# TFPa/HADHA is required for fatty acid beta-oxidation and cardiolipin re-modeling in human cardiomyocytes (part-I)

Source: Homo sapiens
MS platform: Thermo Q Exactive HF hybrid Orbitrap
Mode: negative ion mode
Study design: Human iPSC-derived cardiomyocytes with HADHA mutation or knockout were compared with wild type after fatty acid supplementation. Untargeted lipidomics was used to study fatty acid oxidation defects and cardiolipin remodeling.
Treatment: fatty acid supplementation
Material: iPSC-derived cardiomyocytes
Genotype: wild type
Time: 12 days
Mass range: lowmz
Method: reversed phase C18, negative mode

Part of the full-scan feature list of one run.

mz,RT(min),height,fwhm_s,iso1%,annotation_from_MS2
704.621,6.90,2.8e6,4,46,
680.577,6.90,2.7e6,4,66,
690.605,6.90,1.9e6,5,53,C43H80NO5-
146.965,7.00,1.2e6,4,-,
158.975,7.01,7.2e6,12,-,
100.932,7.01,4.6e6,25,-,
115.919,7.01,1.3e6,2,-,
651.605,7.06,3.1e7,4,46,C40H79N2O4-
637.590,7.06,2.9e7,4,44,C39H77N2O4-
654.580,7.06,1.3e7,6,44,
627.561,7.06,1.3e7,5,45,
751.567,7.06,5.8e6,6,57,
591.584,7.06,3.0e6,5,37,C38H75N2O2-
756.592,7.08,1.6e6,5,54,
127.000,7.14,1.6e6,7,-,
100.932,7.17,4.2e6,8,-,
115.920,7.17,1.2e6,7,-,
873.708,7.23,5.1e6,5,53,
859.693,7.23,2.5e6,5,56,SM 42:1;O2; C47H95N2O6P [M+HCOO]-
491.360,7.23,1.6e6,7,40,
451.452,7.23,4.4e6,4,33,
115.919,7.32,1.1e6,2,-,
100.932,7.32,4.2e6,10,-,
127.000,7.32,1.7e6,12,-,
146.965,7.32,1.3e6,5,-,
158.975,7.37,6.9e6,15,-,
115.920,7.37,1.2e6,12,-,
146.965,7.37,1.2e6,5,-,
127.000,7.40,1.7e6,2,-,
681.568,7.41,1.0e6,4,34,
127.000,7.43,1.9e6,5,-,
100.932,7.45,4.3e6,2,-,
706.637,7.46,1.5e7,4,49,
692.621,7.46,1.1e7,4,47,C43H82NO5-
682.592,7.46,8.9e6,5,-,
709.611,7.46,7.1e6,5,45,
684.592,7.46,3.3e6,5,42,
806.598,7.46,2.8e6,5,65,
683.595,7.49,6.0e6,5,-,
666.605,7.49,4.2e6,4,51,C41H80NO5-
680.621,7.50,5.6e6,4,47,C40H79NO3 [M+CH3COO]-
656.576,7.50,3.9e6,5,44,
676.626,7.50,1.0e6,4,48,
690.642,7.50,1.0e6,4,59,
100.932,7.53,4.5e6,8,-,
146.965,7.57,1.1e6,7,-,
115.920,7.58,1.0e6,6,-,
146.965,7.65,1.3e6,5,-,
115.920,7.67,1.3e6,4,-,
146.965,7.75,1.1e6,3,-,
100.932,7.75,4.9e6,11,-,
146.965,7.79,1.2e6,2,-,
158.975,7.83,7.8e6,29,-,
367.244,7.83,1.7e6,37,-,
115.920,7.83,1.2e6,8,-,
115.920,7.96,1.3e6,3,-,
479.484,7.97,1.9e6,4,38,
100.932,7.98,5.1e6,15,-,
158.975,8.02,7.7e6,5,-,
115.920,8.02,1.4e6,6,-,
146.965,8.02,1.2e6,5,-,
708.652,8.12,7.3e6,5,48,Cer 42:1;O2; C42H83NO3 [M+CH3COO]-
694.636,8.12,6.2e6,5,45,C43H84NO5-
684.608,8.12,3.2e6,4,50,
711.627,8.12,3.0e6,3,44,
134.894,8.12,1.6e6,3,-,
692.657,8.16,1.8e6,4,43,
678.641,8.16,1.3e6,5,43,
100.932,8.17,2.0e6,2,-,
723.480,8.19,6.3e6,5,83,
505.376,8.19,4.2e6,12,34,
463.328,8.19,2.0e6,12,34,
449.313,8.20,1.7e6,16,-,
358.151,8.20,1.2e6,16,-,
100.932,8.27,4.1e6,4,-,
115.920,8.28,1.0e6,5,-,
115.920,8.33,1.3e6,3,-,
158.975,8.38,9.1e6,10,-,
100.932,8.38,5.7e6,7,-,
127.000,8.38,2.7e6,45,-,
367.244,8.38,2.0e6,15,21,
115.920,8.38,1.4e6,3,-,
146.965,8.38,1.3e6,8,-,
100.932,8.41,4.6e6,6,-,
134.894,8.46,1.4e6,3,-,
491.360,8.50,3.0e6,12,37,
344.136,8.50,1.1e6,12,-,
724.488,8.53,3.3e6,6,94,
737.496,8.56,1.4e6,6,46,
737.998,8.59,1.3e6,6,17,
134.894,8.61,1.5e6,4,-,
100.932,8.62,4.3e6,8,-,
100.932,8.68,5.0e6,4,-,
158.975,8.71,8.4e6,31,-,
100.932,8.71,5.4e6,2,-,
115.919,8.71,1.3e6,4,-,
146.965,8.71,1.2e6,11,-,
115.920,8.78,1.3e6,7,-,
863.694,8.81,1.6e6,4,58,
141.016,8.84,9.8e6,133,-,
100.932,8.87,3.9e6,4,-,
134.894,8.88,1.3e6,6,-,
738.504,8.89,1.1e6,5,82,
115.919,8.91,1.1e6,5,-,
115.919,8.96,1.3e6,3,-,
100.932,9.01,5.5e6,8,-,
127.000,9.09,3.2e6,42,-,
100.932,9.10,5.5e6,8,-,
158.975,9.11,8.4e6,8,-,
115.920,9.11,1.6e6,14,-,
158.975,9.22,8.5e6,2,-,
146.965,9.22,1.4e6,39,-,
112.984,9.25,1.1e6,10,-,
115.920,9.30,1.6e6,6,-,
158.975,9.30,8.8e6,5,-,
100.932,9.30,6.1e6,7,-,
100.932,9.40,6.1e6,15,-,
159.975,9.44,1.1e6,62,-,
158.975,9.45,9.4e6,11,-,
112.984,9.52,1.1e6,10,-,
158.975,9.53,8.8e6,5,-,
115.920,9.57,1.6e6,3,-,
112.984,9.64,1.1e6,4,-,
115.920,9.73,1.2e6,4,-,
100.932,9.85,6.2e6,5,-,
112.984,9.97,1.3e6,7,-,
146.965,9.97,2.6e6,7,-,
158.975,10.03,9.6e6,16,-,
100.932,10.03,6.2e6,6,-,
100.932,10.14,6.2e6,4,-,
146.965,10.14,1.6e6,7,-,
115.920,10.14,1.5e6,4,-,
146.965,10.17,2.0e6,2,-,
100.932,10.19,5.6e6,6,-,
112.984,10.19,1.3e6,3,-,
158.975,10.20,8.4e6,13,-,
146.965,10.20,3.0e6,2,-,
112.984,10.26,1.4e6,4,-,
146.965,10.30,3.0e6,15,-,
112.984,10.30,1.5e6,3,-,
506.378,10.37,2.3e6,28,-,
127.000,10.37,4.9e6,79,-,
100.932,10.37,4.2e6,4,-,
127.000,10.43,4.6e6,3,-,
112.984,10.45,1.3e6,4,-,
158.975,10.45,9.5e6,4,-,
100.932,10.45,6.5e6,5,-,
115.920,10.50,1.5e6,11,-,
146.965,10.50,2.5e6,6,-,
112.984,10.50,1.4e6,6,-,
146.965,10.65,3.8e6,6,-,
112.984,10.68,2.1e6,2,-,
202.987,10.68,1.2e6,203,-,
141.016,10.69,1.4e7,111,-,
358.151,10.69,1.5e6,66,-,
217.003,10.72,1.8e6,284,-,
112.984,10.72,1.8e6,10,-,
127.000,10.73,6.1e6,11,4,
463.328,10.73,3.3e6,23,-,
119.946,10.73,1.2e6,4,-,
115.919,10.80,1.5e6,5,-,
115.919,10.86,1.7e6,4,-,
112.984,10.88,1.3e6,4,-,
100.932,10.95,7.0e6,12,-,
115.919,10.95,1.7e6,6,-,
159.975,10.95,1.3e6,18,-,
158.975,10.96,1.1e7,16,-,
158.974,11.01,1.1e7,5,-,
100.932,11.01,7.4e6,11,-,
115.919,11.01,1.8e6,5,-,
101.932,11.03,1.0e6,9,-,
146.965,11.07,3.9e6,7,-,
112.984,11.08,1.4e6,9,-,
505.376,11.09,5.7e6,19,-,
141.016,11.10,1.4e7,26,-,
158.975,11.16,1.0e7,7,-,
115.920,11.17,1.8e6,6,-,
112.984,11.19,1.5e6,4,-,
112.984,11.22,1.6e6,2,-,
115.919,11.28,1.9e6,7,-,
115.920,11.30,2.1e6,3,-,
100.932,11.38,8.5e6,21,-,
367.244,11.38,2.3e6,46,23,
159.975,11.38,1.4e6,31,11,
101.933,11.38,1.2e6,17,-,
112.984,11.41,1.3e6,2,-,
112.984,11.46,1.4e6,3,-,
146.965,11.48,2.3e6,6,-,
158.975,11.51,1.3e7,21,-,
112.984,11.56,2.0e6,6,-,
244.065,11.58,4.6e6,7,9,
184.043,11.58,2.4e6,7,10,
391.289,11.62,3.4e7,53,25,
127.000,11.62,6.6e6,36,4,
230.049,11.62,2.5e6,7,-,
377.273,11.62,1.8e7,140,20,
112.984,11.62,1.9e6,5,-,
146.965,11.65,2.6e6,3,-,
101.933,11.70,1.1e6,7,-,
491.360,11.72,2.1e6,30,-,
158.975,11.75,1.2e7,9,-,
101.932,11.77,1.2e6,5,-,
127.000,11.80,4.3e6,3,-,
115.919,11.81,2.2e6,3,-,
159.975,11.81,1.4e6,12,-,
101.932,11.88,1.1e6,2,-,
146.965,11.90,1.8e6,4,-,
158.974,11.91,1.5e7,9,-,
127.000,11.91,4.0e6,7,-,
115.919,11.91,2.3e6,5,-,
159.975,11.91,1.8e6,7,10,
116.927,11.91,1.1e6,9,-,
127.000,11.96,3.4e6,9,-,
159.975,11.96,1.6e6,2,11,
100.932,11.97,9.9e6,22,-,
115.919,11.97,2.5e6,4,-,
159.975,12.00,1.8e6,4,-,
101.932,12.04,1.5e6,10,-,
419.320,12.07,1.7e6,65,-,
367.244,12.11,3.0e6,44,22,
159.975,12.11,2.1e6,5,-,
146.965,12.22,2.7e6,15,-,
159.975,12.22,2.4e6,5,-,
116.927,12.25,1.7e6,4,-,
139.006,12.28,2.3e6,22,-,
159.975,12.31,2.3e6,3,12,
158.975,12.32,2.1e7,24,-,
115.920,12.32,3.6e6,21,-,
1025.965,12.34,7.2e6,2,73,
146.965,12.34,3.2e6,11,-,
116.927,12.34,1.8e6,7,-,
101.932,12.35,1.9e6,5,-,
159.975,12.40,2.6e6,6,-,
139.006,12.40,2.5e6,17,-,
100.932,12.41,1.5e7,27,-,
255.233,12.41,7.2e6,49,18,
116.927,12.41,1.7e6,6,-,
115.919,12.42,3.5e6,2,-,
293.176,12.43,1.5e6,42,-,C17H25O4-
159.975,12.47,2.4e6,4,-,
146.965,12.52,2.4e6,8,-,
101.933,12.53,2.7e6,2,-,
283.264,12.54,8.7e6,49,21,
433.336,12.54,7.8e6,24,29,
243.953,12.54,2.3e6,11,-,
134.894,12.54,1.7e6,9,-,
102.931,12.55,1.1e6,6,-,
101.932,12.56,4.2e6,3,-,
159.978,12.57,1.5e6,15,-,
258.901,12.58,1.8e6,10,-,
160.973,12.58,1.6e6,15,-,
127.000,12.62,1.6e6,4,-,
158.975,12.62,5.2e7,13,-,
159.975,12.62,5.6e6,14,10,
287.994,12.62,4.8e6,26,13,
200.858,12.62,1.7e6,10,-,
115.919,12.63,8.5e6,14,1,
288.031,12.63,6.8e6,25,14,
101.932,12.63,4.8e6,6,6,
116.920,12.63,1.1e6,14,10,
100.932,12.65,3.4e7,15,-,
156.980,12.66,2.6e6,12,-,
102.931,12.66,1.3e6,12,-,
134.046,12.66,1.1e6,2,-,C4H8NO4-
158.938,12.68,1.7e6,10,-,
244.065,12.68,3.1e6,5,7,
184.043,12.68,1.6e6,5,11,
230.049,12.69,1.5e6,3,-,
344.979,12.70,2.9e6,2,-,
262.976,12.70,2.4e6,2,-,
194.988,12.70,1.5e6,3,-,
330.964,12.70,1.2e6,1,-,
141.016,12.71,6.4e7,3,4,
127.000,12.71,1.9e7,2,3,
112.984,12.71,5.0e6,2,-,
291.008,12.71,3.9e6,2,8,
276.992,12.71,3.9e6,2,-,
358.995,12.71,3.0e6,2,-,
223.020,12.71,2.9e6,2,7,
373.011,12.71,2.5e6,2,-,
209.004,12.71,2.3e6,2,-,
305.023,12.71,2.2e6,2,6,
217.003,12.71,1.8e6,2,-,
426.982,12.71,1.6e6,2,-,
440.998,12.71,1.4e6,2,-,
234.976,12.71,2.1e6,3,5,
156.980,12.72,1.6e6,5,-,
114.935,12.74,2.0e6,5,-,
158.975,12.75,3.0e7,4,-,
159.975,12.75,3.3e6,4,-,
116.927,12.80,4.3e6,2,-,
146.965,12.80,1.9e6,6,-,
101.932,12.80,1.8e6,4,-,
116.927,12.94,3.6e6,3,-,
100.932,12.94,3.4e6,5,-,
